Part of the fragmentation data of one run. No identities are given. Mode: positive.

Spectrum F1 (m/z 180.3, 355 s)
{"data": [[105.8,0.11],[120.1,0.10],[122.7,0.31],[133.1,0.12],[135.1,0.03],[140.5,0.12],[146.5,0.14],[148.7,0.21],[152.9,0.13],[161.9,0.13],[162.7,1.00],[166.5,0.07],[170.9,0.06]]}

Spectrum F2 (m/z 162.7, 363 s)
{"data": [[88.5,0.07],[104.6,0.09],[106.6,0.35],[116.8,0.12],[117.5,0.02],[118.7,0.38],[121.0,0.03],[129.4,0.01],[130.6,0.47],[131.6,0.02],[134.7,0.07],[136.2,0.04],[143.8,0.01],[144.8,0.21],[146.2,0.01],[147.5,0.03],[148.5,0.19],[162.8,1.00]]}

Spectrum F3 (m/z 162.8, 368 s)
{"data": [[88.5,0.09],[90.7,0.06],[104.8,0.11],[106.5,1.00],[115.5,0.04],[118.6,0.31],[119.5,0.08],[130.7,0.48],[131.6,0.06],[134.5,0.06],[144.0,0.04],[144.8,0.26],[147.7,0.46],[148.5,0.21],[149.6,0.04],[162.8,0.81]]}

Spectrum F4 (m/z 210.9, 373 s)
{"data": [[85.0,0.08],[146.6,0.19],[147.5,0.04],[148.8,1.00],[150.8,0.08],[164.6,0.10],[166.8,0.54],[168.4,0.10],[178.7,0.25],[183.0,0.08],[190.3,0.06],[192.6,0.55],[210.8,0.36]]}

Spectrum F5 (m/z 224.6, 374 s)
{"data": [[95.6,0.21],[111.3,0.26],[148.5,0.35],[165.0,0.31],[177.3,0.65],[178.6,1.00],[179.5,0.34],[181.0,0.16],[188.9,0.18],[196.5,0.07],[199.0,0.14],[204.6,0.33],[206.6,0.08],[209.1,0.36],[210.3,0.33]]}

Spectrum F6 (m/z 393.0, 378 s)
{"data": [[113.5,0.07],[148.8,1.00],[149.9,0.85],[151.0,0.09],[162.7,0.05],[164.0,0.05],[166.6,0.27],[167.7,0.18],[168.7,0.11],[259.5,0.12],[260.4,0.17],[261.2,0.43],[278.2,0.08],[278.8,0.82],[279.7,0.81],[280.7,0.06],[364.3,0.09],[375.2,0.05]]}

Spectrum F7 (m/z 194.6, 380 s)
{"data": [[88.8,0.07],[132.8,0.06],[136.6,0.04],[150.7,0.03],[160.7,0.04],[161.6,1.00],[162.6,0.19],[164.6,0.06],[166.6,0.09],[174.6,0.02],[175.6,0.03],[176.8,0.12],[177.8,0.04],[179.5,0.53],[180.6,0.07],[192.6,0.03],[195.0,0.11]]}

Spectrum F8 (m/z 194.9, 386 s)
{"data": [[105.7,0.05],[130.5,0.04],[132.7,0.07],[138.9,0.14],[159.5,0.02],[161.7,0.44],[162.7,1.00],[165.9,0.13],[166.7,0.28],[168.3,0.04],[176.7,0.26],[179.4,0.65],[180.4,0.21],[194.8,0.05]]}

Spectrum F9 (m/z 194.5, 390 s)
{"data": [[84.7,0.03],[131.6,0.03],[160.9,0.08],[161.6,1.00],[162.5,0.03],[166.7,0.06],[176.5,0.05],[179.5,0.86],[180.5,0.15],[194.2,0.04],[194.9,0.08]]}

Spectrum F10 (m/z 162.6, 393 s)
{"data": [[88.6,0.71],[90.6,0.14],[100.6,0.26],[103.2,0.05],[104.7,0.55],[106.6,0.42],[118.6,0.81],[123.8,0.15],[129.1,0.34],[130.7,0.81],[133.1,0.11],[134.6,0.55],[140.7,0.31],[144.5,0.05],[147.4,0.15],[148.4,1.00],[149.5,0.25],[162.8,0.83]]}

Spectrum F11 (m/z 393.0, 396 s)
{"data": [[113.6,0.09],[148.8,0.94],[149.9,0.72],[150.9,0.13],[166.7,0.61],[167.7,0.38],[219.0,0.04],[256.8,0.03],[258.8,0.06],[260.3,0.40],[261.3,0.33],[262.1,0.04],[267.4,0.03],[278.1,0.16],[278.8,0.71],[279.7,1.00],[294.8,0.05],[360.6,0.04]]}

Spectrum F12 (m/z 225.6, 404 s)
{"data": [[98.7,0.34],[106.5,0.32],[151.0,0.21],[152.9,0.23],[160.8,0.35],[176.7,0.16],[178.8,0.17],[181.0,0.92],[181.7,0.38],[183.4,0.20],[190.6,0.12],[195.4,0.44],[206.7,0.26],[207.6,0.52],[208.7,0.89],[210.4,0.43],[225.8,1.00]]}

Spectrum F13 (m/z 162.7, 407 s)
{"data": [[72.7,0.20],[88.7,0.16],[100.7,0.07],[106.6,0.56],[115.8,0.10],[118.6,0.56],[129.6,0.06],[130.6,0.72],[131.3,0.10],[132.8,0.56],[134.9,0.07],[144.5,0.37],[147.7,0.33],[148.3,0.09],[151.6,0.05],[162.7,1.00]]}

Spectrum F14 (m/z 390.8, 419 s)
{"data": [[112.5,0.04],[148.3,0.01],[148.9,1.00],[166.6,0.44],[260.3,0.15],[277.8,0.06],[278.7,0.57]]}

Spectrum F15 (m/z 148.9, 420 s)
{"data": [[116.3,1.00],[118.7,0.04],[120.9,0.13],[129.6,0.15],[130.8,0.11],[133.8,0.11],[134.5,0.31],[136.2,0.01],[138.7,0.11],[148.8,0.56]]}

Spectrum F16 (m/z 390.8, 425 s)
{"data": [[112.5,0.04],[120.9,0.01],[148.2,0.01],[148.9,1.00],[149.6,0.02],[166.6,0.50],[180.7,0.01],[250.6,0.01],[257.7,0.01],[259.5,0.01],[260.4,0.18],[278.0,0.05],[278.7,0.54]]}

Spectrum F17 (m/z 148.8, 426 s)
{"data": [[58.3,0.13],[72.7,0.09],[80.8,0.03],[92.4,0.05],[105.0,0.03],[114.2,0.06],[116.6,1.00],[120.9,0.08],[129.8,0.10],[130.7,0.15],[133.8,0.17],[134.5,0.55],[138.3,0.08],[149.0,0.55]]}

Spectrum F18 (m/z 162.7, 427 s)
{"data": [[58.7,0.05],[87.8,0.12],[88.6,0.08],[104.8,0.08],[106.7,0.60],[115.6,0.05],[118.6,0.47],[120.3,0.09],[130.1,0.02],[130.7,0.37],[132.7,0.04],[134.6,0.09],[143.2,0.02],[144.7,0.05],[147.6,0.12],[148.5,0.12],[162.9,1.00]]}

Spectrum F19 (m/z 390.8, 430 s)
{"data": [[111.7,0.01],[112.6,0.04],[148.8,1.00],[166.0,0.01],[166.6,0.45],[258.5,0.01],[260.2,0.15],[277.7,0.02],[278.6,0.78],[372.5,0.01]]}

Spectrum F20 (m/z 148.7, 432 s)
{"data": [[68.8,0.06],[72.7,0.05],[84.6,0.08],[86.3,0.08],[115.7,0.22],[116.5,1.00],[120.6,0.01],[129.1,0.03],[130.6,0.06],[133.0,0.03],[134.5,0.29],[148.9,0.58]]}

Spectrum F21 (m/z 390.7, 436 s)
{"data": [[112.6,0.05],[148.9,1.00],[166.6,0.56],[180.8,0.01],[257.8,0.01],[258.9,0.02],[259.8,0.05],[260.5,0.16],[277.5,0.02],[278.6,0.83]]}

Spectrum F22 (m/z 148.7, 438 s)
{"data": [[54.7,0.04],[72.9,0.09],[102.5,0.05],[115.5,0.03],[116.6,1.00],[120.8,0.09],[130.8,0.20],[133.7,0.03],[134.5,0.41],[138.5,0.05],[148.8,0.58]]}

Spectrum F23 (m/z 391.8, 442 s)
{"data": [[111.8,0.02],[112.6,0.05],[148.9,1.00],[149.9,0.02],[166.1,0.02],[166.7,0.46],[259.8,0.17],[260.5,0.36],[277.1,0.01],[278.6,1.00],[279.8,0.02],[344.8,0.01]]}

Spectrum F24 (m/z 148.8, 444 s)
{"data": [[72.7,0.07],[86.8,0.03],[102.2,0.10],[104.6,0.05],[106.9,0.07],[116.6,0.83],[120.9,0.17],[121.6,0.11],[129.6,0.05],[131.0,0.08],[132.7,0.14],[134.3,0.58],[148.8,1.00]]}

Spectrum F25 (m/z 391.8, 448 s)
{"data": [[111.1,0.01],[111.9,0.03],[112.7,0.02],[148.9,1.00],[150.0,0.01],[166.6,0.41],[258.7,0.02],[260.3,0.32],[277.9,0.06],[278.7,0.72],[306.3,0.02]]}

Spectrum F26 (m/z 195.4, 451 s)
{"data": [[133.7,0.06],[134.5,0.05],[156.5,0.09],[158.9,0.05],[161.4,0.02],[162.7,1.00],[163.5,0.33],[166.4,0.12],[176.9,0.08],[177.8,0.18],[179.2,0.33],[180.5,0.68],[181.5,0.04]]}

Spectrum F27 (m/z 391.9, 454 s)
{"data": [[111.9,0.02],[112.7,0.04],[148.9,1.00],[166.1,0.03],[166.7,0.43],[258.3,0.02],[259.6,0.02],[260.4,0.38],[278.6,0.89],[279.6,0.03]]}

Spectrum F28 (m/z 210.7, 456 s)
{"data": [[72.5,0.07],[84.7,0.09],[94.7,0.08],[108.7,0.10],[134.8,0.09],[148.8,1.00],[166.7,0.19],[174.9,0.22],[177.5,0.23],[178.9,0.04],[182.4,0.17],[192.7,0.47],[193.5,0.06],[195.4,0.18],[196.4,0.12],[198.4,0.05],[210.9,0.30]]}

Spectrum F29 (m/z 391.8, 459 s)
{"data": [[112.4,0.06],[148.9,1.00],[149.9,0.02],[162.8,0.01],[165.7,0.02],[166.6,0.49],[244.8,0.01],[256.4,0.02],[258.4,0.02],[259.7,0.09],[260.5,0.22],[278.0,0.02],[278.7,0.77],[279.6,0.04]]}

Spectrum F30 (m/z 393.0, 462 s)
{"data": [[112.6,0.07],[113.6,0.06],[148.9,0.93],[149.9,0.63],[166.7,0.51],[167.6,0.13],[168.3,0.03],[258.9,0.06],[259.7,0.20],[260.4,0.23],[261.4,0.13],[262.5,0.03],[278.6,0.55],[279.7,1.00],[280.7,0.07],[283.3,0.04],[291.6,0.04],[365.6,0.04]]}

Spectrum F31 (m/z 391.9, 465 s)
{"data": [[112.5,0.03],[129.3,0.02],[148.9,1.00],[149.9,0.02],[165.1,0.01],[166.6,0.42],[167.5,0.01],[258.0,0.02],[258.8,0.02],[260.4,0.30],[261.4,0.02],[277.9,0.05],[278.6,0.77],[279.7,0.04]]}

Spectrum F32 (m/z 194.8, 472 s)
{"data": [[94.8,0.03],[106.4,0.02],[108.6,0.04],[112.8,0.03],[132.6,0.02],[136.9,0.03],[149.4,0.07],[151.7,0.04],[153.2,0.02],[161.5,0.36],[162.8,1.00],[171.2,0.15],[176.0,0.07],[176.8,0.22],[179.5,0.69],[180.4,0.04],[182.8,0.07],[194.8,0.14]]}

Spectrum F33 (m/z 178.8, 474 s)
{"data": [[80.9,0.11],[90.4,0.04],[93.7,0.23],[102.8,0.10],[104.9,0.77],[116.7,0.11],[136.9,0.04],[146.5,1.00],[147.3,0.07],[148.6,0.21],[149.4,0.06],[150.5,0.52],[160.6,0.20],[163.9,0.67],[164.6,0.43],[178.8,0.19]]}

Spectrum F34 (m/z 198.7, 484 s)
{"data": [[84.7,0.17],[126.7,0.18],[142.6,0.13],[152.7,0.30],[161.2,0.06],[166.7,0.33],[179.4,0.22],[180.4,0.46],[183.4,0.05],[184.4,0.11],[198.5,1.00]]}

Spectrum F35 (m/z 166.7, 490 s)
{"data": [[104.7,0.21],[106.4,0.24],[120.3,0.28],[122.7,0.59],[133.7,0.44],[134.7,0.94],[145.9,0.07],[148.7,1.00],[149.6,0.24],[151.8,0.43],[152.6,0.64],[154.4,0.14],[158.3,0.15],[166.6,0.96]]}

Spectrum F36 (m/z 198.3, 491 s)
{"data": [[86.1,0.43],[108.9,0.20],[114.0,0.86],[151.4,0.35],[163.5,0.27],[165.4,1.00],[178.8,0.12],[179.8,0.10],[180.8,0.22],[183.5,0.27],[198.2,0.70]]}

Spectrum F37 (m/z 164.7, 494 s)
{"data": [[88.7,0.07],[104.6,0.06],[106.7,0.09],[117.6,0.07],[119.3,0.29],[120.5,0.36],[126.5,0.13],[131.7,0.38],[132.6,0.59],[133.8,0.28],[136.7,0.05],[146.6,0.19],[148.7,0.05],[149.6,0.42],[150.5,1.00],[162.6,0.24],[164.8,0.41]]}

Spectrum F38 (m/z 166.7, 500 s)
{"data": [[82.5,0.04],[94.6,0.08],[104.7,0.22],[106.7,0.09],[119.7,0.24],[120.5,0.09],[122.7,0.10],[133.6,0.16],[134.5,0.07],[138.6,0.03],[148.7,1.00],[151.0,0.05],[152.6,0.35],[166.7,0.61]]}

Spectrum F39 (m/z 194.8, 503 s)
{"data": [[93.8,0.05],[120.9,0.07],[132.9,0.03],[149.3,0.02],[153.0,0.03],[161.6,0.72],[162.6,0.71],[165.5,0.13],[166.7,0.25],[173.2,0.08],[176.8,0.27],[177.6,0.04],[179.4,1.00],[180.4,0.08],[194.8,0.12]]}

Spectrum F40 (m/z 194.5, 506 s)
{"data": [[132.8,0.08],[148.6,0.04],[153.6,0.04],[161.6,1.00],[162.8,0.19],[166.6,0.08],[170.7,0.04],[172.0,0.05],[176.5,0.07],[179.6,0.91],[180.5,0.11],[194.3,0.19]]}

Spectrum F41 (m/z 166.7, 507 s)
{"data": [[104.8,0.19],[105.8,0.04],[119.6,0.08],[122.7,0.26],[133.5,0.41],[134.7,0.56],[138.7,0.25],[148.7,1.00],[149.9,0.08],[151.6,0.12],[152.5,0.88],[164.4,0.07],[166.7,0.11]]}

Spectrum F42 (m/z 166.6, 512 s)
{"data": [[104.6,0.42],[108.8,0.05],[119.7,0.59],[121.1,0.08],[122.4,0.28],[134.5,0.32],[138.6,0.34],[145.5,0.09],[147.8,0.04],[148.8,1.00],[151.3,0.31],[152.4,0.50],[164.2,0.24],[166.4,0.22]]}

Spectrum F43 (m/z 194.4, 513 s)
{"data": [[77.5,0.09],[78.7,0.06],[88.4,0.04],[124.7,0.05],[149.4,0.03],[150.5,0.04],[153.5,0.04],[160.8,0.10],[161.6,0.53],[162.7,0.11],[166.9,0.06],[175.6,0.02],[176.8,0.37],[177.5,0.02],[179.4,1.00],[180.7,0.03],[194.7,0.05]]}

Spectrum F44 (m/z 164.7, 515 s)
{"data": [[100.8,0.07],[104.6,0.33],[105.7,0.04],[117.7,0.03],[118.9,0.19],[120.7,0.44],[122.5,0.08],[132.1,0.34],[132.7,1.00],[133.6,0.45],[135.9,0.21],[136.7,0.03],[146.5,0.19],[149.4,0.28],[150.4,0.86],[164.9,0.39]]}

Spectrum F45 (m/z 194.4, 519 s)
{"data": [[84.6,0.02],[105.9,0.02],[131.1,0.06],[148.6,0.02],[161.5,0.59],[165.6,0.08],[177.6,0.03],[178.9,0.08],[179.5,1.00],[180.4,0.07],[192.4,0.03]]}

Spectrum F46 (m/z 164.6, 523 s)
{"data": [[104.8,0.22],[105.4,0.05],[106.6,0.06],[107.6,0.07],[117.6,0.16],[119.5,0.14],[120.7,0.21],[127.0,0.03],[131.6,0.15],[132.8,1.00],[133.7,0.53],[136.7,0.16],[146.3,0.12],[147.1,0.09],[149.7,0.34],[150.6,0.91],[162.6,0.07],[164.8,0.19]]}

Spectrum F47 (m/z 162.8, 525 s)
{"data": [[88.6,0.08],[105.0,0.04],[106.6,0.26],[116.6,0.07],[118.5,0.38],[130.8,0.19],[133.4,0.05],[134.2,0.10],[136.5,0.05],[139.5,0.02],[144.7,0.25],[145.5,0.05],[147.6,0.02],[148.5,0.22],[149.5,0.16],[162.9,1.00]]}

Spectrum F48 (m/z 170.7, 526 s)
{"data": [[68.4,0.08],[110.6,0.23],[114.8,0.02],[123.8,0.29],[124.8,0.06],[126.6,0.08],[128.7,0.04],[131.9,0.08],[135.0,0.04],[137.0,0.04],[138.3,0.07],[144.8,0.09],[152.6,1.00],[156.3,0.06],[171.0,0.31]]}

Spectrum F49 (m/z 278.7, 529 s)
{"data": [[110.9,0.11],[148.8,1.00],[166.7,0.25],[204.5,0.48],[216.7,0.03],[231.3,0.10],[232.6,0.16],[246.5,0.21],[249.5,0.06],[263.4,0.07],[264.7,0.14],[278.7,0.16]]}

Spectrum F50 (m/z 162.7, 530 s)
{"data": [[82.6,0.04],[88.3,0.08],[100.2,0.05],[105.0,0.20],[106.6,0.45],[117.5,0.04],[118.6,0.62],[120.8,0.11],[128.9,0.04],[129.8,0.19],[130.7,1.00],[131.6,0.04],[134.7,0.06],[136.1,0.05],[144.8,0.07],[148.5,0.32],[162.8,0.64]]}

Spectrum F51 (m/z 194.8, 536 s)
{"data": [[106.8,0.04],[121.1,0.18],[134.8,0.06],[161.0,0.10],[161.6,1.00],[162.6,0.85],[165.8,0.41],[166.8,0.05],[175.4,0.06],[176.8,0.30],[179.6,0.81],[180.7,0.13],[192.7,0.08],[194.8,0.28]]}

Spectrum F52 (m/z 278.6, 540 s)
{"data": [[142.6,0.30],[148.8,1.00],[166.7,0.57],[174.4,0.08],[178.6,0.22],[203.5,0.11],[204.7,0.47],[216.6,0.10],[230.8,0.06],[232.0,0.16],[242.9,0.15],[243.8,0.14],[246.4,0.24],[258.9,0.06],[260.2,0.25],[261.1,0.10],[263.5,0.30],[278.3,0.17]]}

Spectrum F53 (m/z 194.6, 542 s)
{"data": [[61.8,0.02],[88.7,0.02],[149.7,0.02],[160.1,0.02],[161.6,0.48],[162.7,0.05],[163.6,0.02],[166.7,0.01],[175.7,0.03],[176.7,0.15],[179.5,1.00],[180.6,0.03],[194.7,0.08]]}

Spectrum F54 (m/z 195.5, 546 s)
{"data": [[108.8,0.09],[130.8,0.10],[132.7,0.05],[150.5,0.07],[152.0,0.14],[162.7,1.00],[163.6,0.98],[166.1,0.03],[166.9,0.18],[177.0,0.08],[178.1,0.08],[180.4,0.26],[181.6,0.55]]}

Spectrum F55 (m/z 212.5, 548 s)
{"data": [[85.8,0.41],[104.5,0.29],[112.8,0.13],[140.6,0.23],[156.8,0.19],[168.8,0.12],[170.5,0.13],[179.9,0.14],[181.5,0.14],[184.7,0.03],[194.2,0.32],[194.9,0.67],[197.2,0.23],[198.2,0.47],[212.4,1.00]]}

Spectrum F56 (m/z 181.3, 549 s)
{"data": [[104.8,0.33],[122.8,0.32],[137.7,0.19],[144.3,0.11],[146.8,0.05],[147.8,0.21],[148.8,0.36],[149.5,0.12],[150.5,0.08],[152.7,0.04],[162.5,1.00],[163.3,0.14],[164.1,0.17],[164.8,0.06],[165.8,0.10],[166.7,0.05],[167.5,0.42],[169.7,0.04]]}

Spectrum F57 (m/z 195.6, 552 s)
{"data": [[136.4,0.04],[160.2,0.08],[162.7,0.76],[163.6,1.00],[166.7,0.08],[176.9,0.04],[178.1,0.08],[180.4,0.14],[181.3,0.69],[192.9,0.02],[195.3,0.06],[195.9,0.04]]}

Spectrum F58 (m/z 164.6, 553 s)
{"data": [[104.7,0.16],[109.4,0.09],[119.6,0.02],[120.7,0.22],[123.1,0.03],[131.5,0.30],[132.6,0.60],[133.6,0.08],[134.7,0.02],[145.6,0.07],[146.5,0.06],[148.3,0.02],[149.7,1.00],[150.6,0.55],[164.9,0.42]]}

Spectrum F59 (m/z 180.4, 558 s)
{"data": [[122.7,0.45],[134.7,0.11],[135.4,0.07],[147.5,0.30],[149.5,0.21],[152.6,0.19],[161.9,0.09],[162.5,1.00],[164.9,0.16],[165.6,0.05],[166.4,0.10],[178.5,0.09]]}

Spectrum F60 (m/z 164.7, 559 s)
{"data": [[103.8,0.08],[106.3,0.14],[113.3,0.05],[117.5,0.14],[120.6,0.06],[123.0,0.08],[131.6,0.22],[132.7,1.00],[133.6,0.20],[134.5,0.02],[136.8,0.17],[138.7,0.02],[149.7,0.43],[150.5,0.85],[164.6,0.24]]}

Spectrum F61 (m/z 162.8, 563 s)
{"data": [[88.8,0.11],[100.5,0.18],[104.8,0.09],[106.1,0.18],[106.7,0.33],[116.5,0.36],[118.6,0.20],[130.5,0.27],[134.1,0.07],[134.7,0.10],[144.0,0.06],[144.8,0.05],[148.5,1.00],[161.1,0.09],[162.9,0.88]]}

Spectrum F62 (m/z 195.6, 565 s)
{"data": [[88.3,0.02],[106.4,0.03],[120.5,0.01],[130.7,0.03],[148.9,0.01],[150.6,0.02],[161.5,0.03],[162.8,0.11],[163.6,1.00],[173.4,0.01],[176.6,0.03],[177.4,0.06],[179.5,0.07],[180.5,0.11],[181.3,0.61],[185.6,0.01],[195.5,0.06]]}

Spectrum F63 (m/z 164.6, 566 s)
{"data": [[89.6,0.29],[104.8,0.09],[106.3,0.05],[117.5,0.25],[118.8,0.06],[120.7,0.18],[131.6,0.59],[132.7,1.00],[133.7,0.31],[134.3,0.03],[136.7,0.20],[146.9,0.06],[148.6,0.12],[149.5,0.65],[150.3,0.71],[164.8,0.27]]}

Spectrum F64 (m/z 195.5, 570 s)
{"data": [[95.1,0.08],[121.2,0.06],[130.3,0.04],[132.7,0.06],[146.6,0.08],[150.4,0.12],[162.7,0.81],[163.6,1.00],[166.8,0.29],[176.6,0.05],[179.4,0.05],[180.5,0.38],[181.4,0.24]]}

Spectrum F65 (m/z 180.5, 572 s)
{"data": [[104.6,0.19],[106.5,0.04],[136.2,0.04],[148.9,0.32],[149.5,0.08],[152.4,0.06],[153.1,0.10],[162.7,1.00],[163.6,0.05],[165.4,0.21],[166.7,0.05],[170.6,0.13]]}

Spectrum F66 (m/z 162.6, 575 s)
{"data": [[62.6,0.10],[87.7,0.10],[88.7,0.12],[101.9,0.02],[104.9,0.26],[106.7,0.44],[107.7,0.05],[116.5,0.04],[117.6,0.23],[118.7,0.33],[121.0,0.03],[129.2,0.11],[130.5,0.17],[131.5,0.27],[134.5,0.04],[144.7,0.51],[148.5,0.48],[162.7,1.00]]}

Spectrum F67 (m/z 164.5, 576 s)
{"data": [[90.2,0.10],[97.7,0.07],[104.6,0.21],[106.8,0.03],[108.8,0.05],[117.9,0.13],[119.7,0.03],[120.8,0.13],[131.5,0.41],[132.6,1.00],[133.7,0.51],[135.7,0.13],[145.6,0.10],[149.5,0.50],[150.5,0.71],[164.8,0.07]]}

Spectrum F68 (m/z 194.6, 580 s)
{"data": [[70.8,0.02],[122.6,0.10],[123.8,0.02],[146.8,0.03],[150.1,0.03],[158.5,0.08],[161.6,0.60],[162.8,0.16],[163.6,0.04],[164.4,0.02],[165.6,0.03],[176.8,0.06],[178.4,0.13],[179.5,1.00],[180.3,0.07],[192.7,0.05]]}

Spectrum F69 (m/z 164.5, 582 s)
{"data": [[89.9,0.23],[96.9,0.12],[104.9,0.15],[106.8,0.26],[107.8,0.05],[117.6,0.25],[119.5,0.18],[131.6,0.88],[132.5,1.00],[133.7,0.45],[134.6,0.03],[135.9,0.13],[149.4,0.76],[150.5,0.96]]}

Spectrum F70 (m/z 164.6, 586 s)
{"data": [[88.5,0.05],[104.6,0.17],[106.6,0.11],[117.4,0.05],[120.6,0.08],[131.5,0.63],[132.7,1.00],[133.6,0.28],[138.2,0.05],[139.0,0.05],[146.7,0.17],[148.7,0.07],[149.5,0.72],[150.4,0.30]]}

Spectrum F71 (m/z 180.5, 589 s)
{"data": [[80.8,0.06],[104.4,0.03],[106.8,0.13],[122.7,0.20],[134.8,0.18],[140.3,0.07],[147.0,0.09],[148.6,0.08],[149.6,0.16],[152.9,0.07],[154.8,0.11],[161.1,0.07],[162.2,0.15],[162.8,1.00],[166.8,0.07],[180.9,0.33]]}

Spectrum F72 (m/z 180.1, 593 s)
{"data": [[84.7,0.05],[138.8,0.09],[147.4,0.09],[149.3,0.40],[152.6,0.08],[161.7,0.12],[162.7,1.00],[165.3,0.17],[166.2,0.55],[177.7,0.07],[178.6,0.42]]}

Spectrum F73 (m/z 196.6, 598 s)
{"data": [[80.4,0.01],[112.2,0.03],[113.2,0.02],[114.8,0.07],[136.5,0.07],[152.8,0.04],[163.6,1.00],[164.6,0.08],[178.0,0.02],[178.7,0.16],[181.4,0.57],[182.5,0.08],[183.4,0.01],[187.9,0.05],[196.9,0.02]]}

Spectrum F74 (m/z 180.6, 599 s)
{"data": [[78.8,0.08],[104.6,0.05],[106.5,0.03],[122.4,0.20],[133.6,0.03],[138.6,0.03],[147.8,0.02],[148.8,0.33],[149.5,0.14],[152.5,0.09],[162.7,1.00],[165.7,0.24],[166.6,0.07],[180.6,0.28]]}

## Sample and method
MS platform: LCQ Advantage
Run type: medium control
Treatment: untreated
Title: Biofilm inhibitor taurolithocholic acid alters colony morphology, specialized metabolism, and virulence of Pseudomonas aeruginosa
